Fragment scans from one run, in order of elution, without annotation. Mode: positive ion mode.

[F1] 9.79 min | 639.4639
strong (>30%): 117.0893 447.2936 438.2865 247.8285 409.2673 186.1249 81.0300 505.3330 389.2471 99.0791 337.1049 621.4156 380.2428 273.1866 496.3280 325.1975 267.1754 175.1304 563.3790 331.2119 467.3085 215.1460

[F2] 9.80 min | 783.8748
strong (>30%): 783.8749
medium (5-30%): 782.2244 781.8829
weak (<5%): 99.0787 781.2077 776.5438 781.5424 175.1323 87.0422 117.0889 621.4200 525.3544 438.2894 447.2941 776.2075 233.1772 737.4947 422.2892 389.2501 383.2548 505.3343 325.2197

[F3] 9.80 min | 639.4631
strong (>30%): 273.1905 438.2888 267.1753 247.8288 447.2949 175.1331 244.1639 380.2436 389.2497 117.0912 302.2087 505.3348 233.1743 99.0782 337.1060 467.3065 186.1196 215.1414 81.0302 438.7897 101.0942 496.3313

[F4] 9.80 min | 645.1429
strong (>30%): 389.2506 447.2928 305.8701 247.8287 267.1798 563.3749 621.4224 99.0793 409.2692 117.0896 186.1240 505.3329 233.1756 273.1863 175.1331 467.3089 215.1432 306.2055 313.2026 81.0296 286.8580 448.2979

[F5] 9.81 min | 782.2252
strong (>30%): 782.2233 780.2385 737.5026 779.5284 525.3517 505.3342
medium (5-30%): 496.3322 175.1309 117.0895 563.3808 554.3777 99.0761 679.4620 778.5449 273.1886 380.7595 779.8875 389.2524 780.5533 409.2677 305.8740 467.3185

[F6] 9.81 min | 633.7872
strong (>30%): 117.0896 631.4897 99.0797 137.1065 195.8045 108.0850 157.1212 175.1295 631.3998 186.1234 233.1749 244.1646 319.1879 195.1468 215.1477 81.0293 115.0743 166.1272 447.2924 196.1400 101.0945
medium (5-30%): 291.2180

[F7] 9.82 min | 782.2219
strong (>30%): 782.2191 117.0913 737.5109 313.1967 496.3341 779.5480 780.5288 447.2969 438.2842 563.3788 363.9117
medium (5-30%): 409.2623 525.3589 175.1326 621.4179 305.8705 380.2376 679.4577 87.0428 331.2169 780.2411

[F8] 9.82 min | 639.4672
strong (>30%): 389.2529 117.0893 447.2929 505.3333 438.2902 99.0789 81.0290 247.8300 175.1317 273.1910 496.3363 267.1758 467.3077 409.2697 233.1754 244.1675 409.7681 305.8711 371.2386 186.1278 325.1943 621.4154

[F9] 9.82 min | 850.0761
strong (>30%): 850.0711 847.0934 847.6011
medium (5-30%): 848.1151 827.0790 805.5261 826.5610 99.0782 680.5130 846.2274 679.5358 131.0343 846.5969 117.0851 808.0149 846.0650 679.5098 175.1305
weak (<5%): 397.2809 157.1226 285.0275 844.1949

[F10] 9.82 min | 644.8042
strong (>30%): 117.0908 267.1772 389.2501 447.2964 99.0783 380.2481 621.4205 81.0287 467.3087 175.1334 186.1227 325.2177 496.3283 305.8688 505.3375 157.1221 438.2870 244.1684 409.2635 563.3726 273.1830 313.2013

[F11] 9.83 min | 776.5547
strong (>30%): 117.0896 99.0790 247.8288 305.8708 496.3280 505.3377 447.2965 157.1226 175.1315 267.1775 101.0941 409.2652 325.2162 87.0413 525.3481 467.3058 438.2864 679.4619 273.1868 81.0290 115.0742 737.5080

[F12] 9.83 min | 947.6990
strong (>30%): 117.0902 273.1883 175.1321 621.4233 244.1660 302.2068 99.0791 679.4628 101.0947 215.1458 795.5406 945.6484 563.3815 157.1227 233.1733 737.5036 505.3354 87.0423 331.2270 853.5887 115.0743 447.2985

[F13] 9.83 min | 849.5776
strong (>30%): 849.5783
medium (5-30%): 847.6093 846.5928 847.1153 87.0416 679.5295 678.5240 826.5709 845.5823 847.5418 808.0061 845.1122 678.4907 827.0656 847.0653 847.4981 173.1192
weak (<5%): 152.9860 845.4067 157.1239 497.8021 169.0914

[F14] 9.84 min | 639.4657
strong (>30%): 447.2920 389.2505 81.0295 175.1315 505.3353 117.0893 247.8301 215.1450 496.3317 273.1864 410.2725 409.2662 438.2872 467.3032 380.2450 248.1675 351.2220 302.2079 563.3760 101.0938 583.3954 621.4211

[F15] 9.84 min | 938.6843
strong (>30%): 175.1321 117.0894 233.1742 87.0430 101.0946
medium (5-30%): 349.2584 108.0843 262.2006 157.1231 291.2183 204.1563 99.0805 541.3998 115.0727 253.1899 203.1255 137.1059 176.1391 378.2756 195.1476 159.1355 936.6571

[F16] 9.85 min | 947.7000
strong (>30%): 117.0896 87.0424 273.1851 175.1325 563.3746 389.2538 186.1236 101.0946 795.5421 302.2086 737.5054 244.1658 99.0789 447.2932 679.4579 331.2240 505.3334 233.1740 621.4193 215.1451
medium (5-30%): 911.6269 159.1373

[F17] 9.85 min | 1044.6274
strong (>30%): 961.1693 960.6663 961.6683
medium (5-30%): 962.1731 962.6761 960.1525 959.6382
weak (<5%): 1040.6755 1044.6232 961.4897 960.4525 963.1718 746.5311 1040.5988 962.9344 964.1852 960.7884 1040.1694 1041.1049 959.9382 1027.7174 960.9855

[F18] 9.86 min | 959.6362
strong (>30%): 959.6412
medium (5-30%): 957.6599 957.1702 621.4173 679.4569 737.4967 795.5469 936.6350 563.3780 937.1395 505.3313 389.2531 853.5881 87.0419 955.7125 911.6300 738.5049 447.2951 175.1321 796.5478 680.4653 117.0887

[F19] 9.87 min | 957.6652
strong (>30%): 957.6671 563.3729 737.5098 621.4141 679.4564 795.5434 87.0417 853.5852 447.2905 505.3340 911.6238
medium (5-30%): 937.1387 936.6416 389.2517 738.5056 955.6973 117.0888 175.1307 937.6406 680.4633 564.3806 157.1197

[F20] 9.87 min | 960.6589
strong (>30%): 960.6667
medium (5-30%): 958.6902 958.1875
weak (<5%): 957.6700 957.1666 737.5023 621.4156 795.5384 505.3385 679.4564 563.3790 87.0423 853.5804 936.6464 175.1328 447.2975 117.0912 911.6285 937.1459 233.1738 937.6433 157.1198

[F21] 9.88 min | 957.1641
strong (>30%): 957.1676 679.4619 87.0422 621.4151 795.5372 563.3794 937.1387 853.5903 505.3344 737.5028 175.1329 447.2950 99.0801 936.6360 937.6334 796.5513 680.4681 738.5120
medium (5-30%): 117.0892 622.4156 157.1211 389.2550

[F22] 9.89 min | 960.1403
strong (>30%): 960.1415 958.1860
medium (5-30%): 957.6622 957.1636 737.4962 795.5440 87.0425 563.3761 679.4585 621.4177 117.0898 936.6351 505.3341 937.1486 853.5862 937.6491 911.6314
weak (<5%): 447.2881 389.2575 99.0792 854.5770 175.1318

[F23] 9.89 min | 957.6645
strong (>30%): 957.6634 737.4955 795.5438 563.3760 679.4581 447.2961 621.4219 937.6411 87.0424 680.4654 853.5857 937.1395 738.5095 505.3321
medium (5-30%): 389.2522 796.5515 936.6436 911.6293 955.7046 99.0782 175.1326 117.0890

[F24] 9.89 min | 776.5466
strong (>30%): 447.2885 438.2921 117.0894 554.3766 157.1214 496.3352 389.2495 737.5069 99.0763 563.3815 525.3498 351.2247 409.2653 233.1787 467.3058 87.0424 496.8315 505.3440 679.4547 380.2496 186.1247 583.3965

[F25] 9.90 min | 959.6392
strong (>30%): 959.6390
medium (5-30%): 957.1617 957.6600 87.0429 737.5020 936.6351 679.4555 621.4190 937.1383 175.1333 795.5377 853.5839 447.2912 563.3773 955.6966 937.6512 505.3361
weak (<5%): 99.0794 911.6284 389.2502 680.4700 117.0891

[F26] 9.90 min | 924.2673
strong (>30%): 922.0045 355.0693 299.0620 371.0998
medium (5-30%): 285.0105 359.0284 356.0694 223.0652 445.1176 281.0507 429.0858 373.1031 225.0432 677.9796 361.0204 297.0834 360.0253 446.1162 372.1056 921.6165 300.0576 789.9799

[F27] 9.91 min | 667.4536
strong (>30%): 667.4529
medium (5-30%): 325.1997 117.0884 665.9487 365.1382 665.5577 447.2932 233.1752 87.0414 665.4367 648.7740 499.3701 244.1670 305.8813 563.3827 664.4650 101.0943 371.2343 81.0285 387.2377 229.1472 385.2407

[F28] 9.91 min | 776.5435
strong (>30%): 117.0896 496.3279 409.2653 679.4590 447.2925 505.3318 737.5019 247.8320 438.2834 621.4122 525.3439 101.0949 612.4167 467.3070 175.1315 583.3913 389.2487 524.3478 496.8332 215.1461 305.8701 554.3665

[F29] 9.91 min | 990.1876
strong (>30%): 990.1952 988.6766
medium (5-30%): 987.6982 988.2022 987.2014 175.1341 738.5024 986.6828
weak (<5%): 101.0938 912.6175 447.3083 960.6669 961.1924 986.1911 981.8800 337.1075 510.2542 735.4670 919.8132 87.0396 81.0210 115.0745

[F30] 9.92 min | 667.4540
strong (>30%): 667.4523
medium (5-30%): 365.1375 244.1688 267.1758
weak (<5%): 665.8038 664.5115 117.0897 621.4211 380.2417 665.9515 325.1972 99.0783 233.1714 186.1216 665.5175 438.7889 81.0285 660.1251 87.0412 467.3156 499.3669 302.2043

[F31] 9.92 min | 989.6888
strong (>30%): 989.6871
medium (5-30%): 987.7113 987.2007 986.1944
weak (<5%): 115.0745 621.4190 117.0872 389.2621 960.6657 737.5092 853.5782 118.0933 175.1259 795.5375 961.6701 186.1189 961.1686 986.7261 564.3657 986.6917 563.3709 796.5441

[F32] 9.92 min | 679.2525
strong (>30%): 365.1359 337.1037
medium (5-30%): 366.1380 677.4084 338.1069
weak (<5%): 367.1415 677.4889 675.9550 676.4742 675.5273 267.1829 142.9388 511.2791 87.0422 439.2127 663.4559 81.0293 337.2302 646.9280 675.4484 334.9572 634.9014

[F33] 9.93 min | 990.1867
strong (>30%): 990.1876
medium (5-30%): 988.6797 987.7081 987.2104 988.2148
weak (<5%): 986.2205 680.4745 621.4149 447.3004 960.6797 795.5508 175.1315 81.0285 563.3702 679.4671 986.7102 117.0884 291.2194 961.1759 157.1224 737.4948 505.3303

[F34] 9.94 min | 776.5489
strong (>30%): 737.5027 117.0889 175.1308 389.2496 467.3061 505.3354 679.4600 554.3765 447.2924 186.1228 438.2896 496.3280 247.8295 438.7883 302.2060 409.2613 313.1988 233.1733 325.2155 305.8686 267.1764 525.3527

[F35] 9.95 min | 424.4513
strong (>30%): 424.4531
weak (<5%): 200.1964 172.1683 256.2653 152.9942 198.9984 303.3040 422.2395 379.2348 366.1398 151.0930 298.0819 268.8992 355.9720 362.2686 223.0931 387.2513 132.9518 310.3102 89.0595 187.9912 90.9772

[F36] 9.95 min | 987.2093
strong (>30%): 987.2123
medium (5-30%): 679.4602 117.0900 447.2881 985.2386 737.4922 621.4155 984.7427 983.6972 984.2034 853.5907 563.3683 503.3292 99.0800 302.2004 795.5579 564.3834 969.6534 738.5051 911.6351 874.1008 115.0742

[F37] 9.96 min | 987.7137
strong (>30%): 987.7112
medium (5-30%): 117.0878 795.5339 447.2931 87.0418 621.4119 679.4518 911.6324 505.3401 737.5048 371.2419 389.2578 986.2048 853.5832 985.7376 984.7274 503.3186 854.5703 680.4704 969.6810 302.2079 563.3729

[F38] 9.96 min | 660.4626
strong (>30%): 657.7744 658.1068 657.4455 117.0892 175.1324 247.8331 447.2956 305.8699 99.0796 267.1770 244.1615 438.2870 233.1740
medium (5-30%): 81.0270 467.3166 273.1840 658.4220 389.2528 186.1230 505.3436 380.2495 87.0422

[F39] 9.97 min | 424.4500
strong (>30%): 424.4522
medium (5-30%): 365.1365 180.9978 172.1680 422.2092
weak (<5%): 284.2907 190.8991 195.1245 422.3201 134.9819 197.0658 337.1025 407.8741 200.2001 422.2888 109.0930 162.9736 185.9943 258.0027 121.0611 405.3290 377.3297

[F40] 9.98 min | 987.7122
strong (>30%): 987.7126
medium (5-30%): 986.1953 795.5512 563.3745 117.0899 737.4991 853.5784 679.4528 447.2908 621.4190 505.3330 99.0779 175.1321 87.0420 911.6284 984.7170 985.7220 677.4438 445.2791 680.4587 331.2006 622.4151

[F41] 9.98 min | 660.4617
strong (>30%): 117.0895 657.4420 658.1109 447.2898 438.2883 186.1229 273.1873 657.7773 175.1348 409.7707 409.2650 81.0297 99.0784 467.3099 101.0963 351.2217 563.3710 380.7507 505.3352 621.4153 467.8148 247.8278

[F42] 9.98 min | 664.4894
strong (>30%): 247.8292 447.2893 438.2863 186.1228 661.4559 438.7934 389.2518 306.2050 467.3100 215.1444 81.0302 496.3353 175.1317 525.8544 99.0784 117.0890 244.1645 621.4105 267.1718 87.0409 505.3268 371.2396

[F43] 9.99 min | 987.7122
strong (>30%): 987.7115
medium (5-30%): 986.1857 795.5450 853.5837 175.1316 447.2919 621.4129 679.4562 563.3756 87.0424 985.7418 737.4968 985.2497 505.3315 911.6378 984.7242 117.0898 969.6660 680.4661 389.2639 331.2068 738.5068

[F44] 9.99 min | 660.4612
strong (>30%): 117.0909 447.2932 99.0785 657.7798 438.2894 657.4412 505.3352 409.2689 175.1316 389.2549 658.1086 247.8317 273.1858 380.2431 215.1461 186.1242 87.0425 101.0951 563.3735 267.1779 244.1658 81.0301

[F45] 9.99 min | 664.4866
strong (>30%): 447.2915 621.4194 273.1878 389.2443 117.0894 438.2904 467.3098 247.8313 505.3323 563.3779 186.1251 215.1455 81.0300 99.0793 101.0942 267.1725 305.8693 380.2455 448.2984 87.0434 244.1632 313.1994

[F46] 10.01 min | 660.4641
strong (>30%): 657.7732 657.4415 409.2687 175.1327 117.0903 447.2926 233.1735 658.1057 186.1214 99.0790 273.1896 505.3369 157.1203 247.8265 215.1441 267.1764 438.2857 81.0298 244.1646 380.2483 389.2499 621.4149

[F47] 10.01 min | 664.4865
strong (>30%): 117.0899 621.4204 447.2921 389.2533 563.3726 505.3347 81.0296 175.1340 233.1724 467.3068 87.0426 305.8731 267.1773 496.3258 438.2878 186.1221 247.8291 380.2429 409.2693 99.0790 157.1196 244.1637

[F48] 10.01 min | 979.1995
strong (>30%): 975.1599 975.6716 117.0894 974.6699 175.1315 233.1743 302.2073
medium (5-30%): 976.6765 737.4923 621.4258 244.1690 99.0790 447.2940 87.0446 976.1700 853.5787 795.5421 101.0945 273.1857 911.6346 679.4564 796.5392

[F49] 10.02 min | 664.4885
strong (>30%): 267.1795 117.0905 186.1237 447.2910 175.1321 325.2190 99.0784 621.4188 438.2875 305.8725 215.1437 247.8278 157.1211 244.1649 505.3330 467.3110 563.3769 389.2518 81.0304 302.2067 233.1742 409.2678

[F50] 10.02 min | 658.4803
strong (>30%): 117.0898 409.2679 186.1211 447.2961 99.0797 273.1862 438.2903 621.4182 380.2461 505.3340 331.2235 247.8277 215.1446 248.1653 175.1313 563.3852 496.3395 351.2237 81.0293 467.3112 389.2574 244.1694

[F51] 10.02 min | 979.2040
strong (>30%): 117.0897 975.6712 175.1315 975.1840 302.2087 233.1762 974.6692 273.1853 81.0290 101.0960 244.1651 737.5110 87.0425 447.3029 621.4196 389.2612 505.3308 795.5493 157.1198 563.3843
medium (5-30%): 476.3318 911.6213

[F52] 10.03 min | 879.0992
strong (>30%): 879.0971 876.6239 876.1191
medium (5-30%): 877.1213 875.1091 855.5933 876.7048 233.1778 875.6390 662.2231 845.0860 877.0514 99.0769 877.3226
weak (<5%): 342.9389 784.2057 856.1027 747.4896 874.6220 834.5669 856.0553 667.7779

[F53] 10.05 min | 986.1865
strong (>30%): 986.1854 737.5004 795.5416 621.4170 679.4609 563.3762 853.5855
medium (5-30%): 87.0428 447.2925 99.0804 965.6599 911.6265 680.4677 505.3300 912.6388 966.1536 117.0891 233.1720 389.2516 969.6607 796.5511 854.5883

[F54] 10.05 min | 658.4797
strong (>30%): 389.2540 505.3349 380.2477 81.0294 467.3068 409.2662 267.1758 247.8324 496.3260 447.2885 99.0797 175.1309 438.2905 215.1476 117.0888 313.2032 325.2213 351.2239 186.1222 273.1905 244.1707 563.3762

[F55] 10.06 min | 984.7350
strong (>30%): 679.4592 737.5012 795.5455 853.5876 621.4180 87.0423 563.3766 505.3335 99.0791 117.0892 175.1331 965.6603 447.2933 911.6334
medium (5-30%): 796.5583 966.1663 389.2522 969.6758 738.4958 622.4261 966.6604 680.4691

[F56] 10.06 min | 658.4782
strong (>30%): 267.1777 247.8318 117.0898 99.0793 186.1238 244.1656 438.2880 505.3333 81.0308 215.1470 389.2526 380.2450 467.3075 305.8705 302.2040 157.1183 248.1657 175.1313 273.1878 438.7948 233.1739 409.2648

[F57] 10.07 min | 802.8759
strong (>30%): 802.8770 783.5372 800.8934 783.8741 800.5493
medium (5-30%): 801.2219 784.2129 784.5436 229.1363 759.5167 801.0236 87.0421 200.1172 117.0889 344.9165 668.1369 311.1750 668.7943 800.8093 356.2151 799.2408 224.1649

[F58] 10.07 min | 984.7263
strong (>30%): 737.5023 621.4142 505.3336 679.4573 87.0424 795.5442 911.6247 853.5791 680.4627 796.5494 447.2872 117.0894 563.3799 969.6658 965.6541 99.0787 984.7281 331.2111 389.2505 854.5978 912.6268 966.1543

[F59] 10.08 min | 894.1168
strong (>30%): 894.1297
medium (5-30%): 892.1432 891.1524 891.6458 815.5534 313.1946 337.1048 814.5450 678.5714 891.7097 763.3492 783.8810 830.1211 667.4768 771.0142 316.2033 438.7812 400.8889 489.3227 723.5358 824.0826 890.9534

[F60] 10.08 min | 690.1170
strong (>30%): 667.4529 667.7903 687.1332 668.1271 686.4462 687.4724 686.7988
medium (5-30%): 687.8129 255.2256 679.4495 115.0728 688.4479 447.2775 668.4528 269.1762 314.1866 554.3797 667.5338 326.1974 366.1336 686.1983 157.1213

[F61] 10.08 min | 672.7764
strong (>30%): 669.1255 668.7919 669.9351 669.4366 670.4426
medium (5-30%): 670.9641 670.4777 668.4468 87.0425 669.7928 668.1235 350.2339 222.1473 307.1036 669.8655 671.1235 416.7535 669.5972 648.1179 294.2040 256.1331 622.4288

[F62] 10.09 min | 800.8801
strong (>30%): 87.0426 800.8890 783.8663 797.5386 784.2161 799.2343 337.1042 206.1491 409.2723 160.9410 467.8073 797.0535 783.5242 798.8954 447.3135 505.3332 447.2826 452.7923 798.6558 316.1985 797.4799 562.5116

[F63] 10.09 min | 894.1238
strong (>30%): 894.1182
medium (5-30%): 892.1372 891.1409 891.6304 87.0432 892.5750 892.6150 890.6046 157.1201 206.1377 814.5507 389.7874 337.1066 561.9194 841.9235 891.5468 373.2498 215.1441 868.5992
weak (<5%): 458.3130 177.1178 891.6907

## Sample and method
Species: Homo sapiens
Acquired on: maXis
Material: feces
Data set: Danone fermentation study
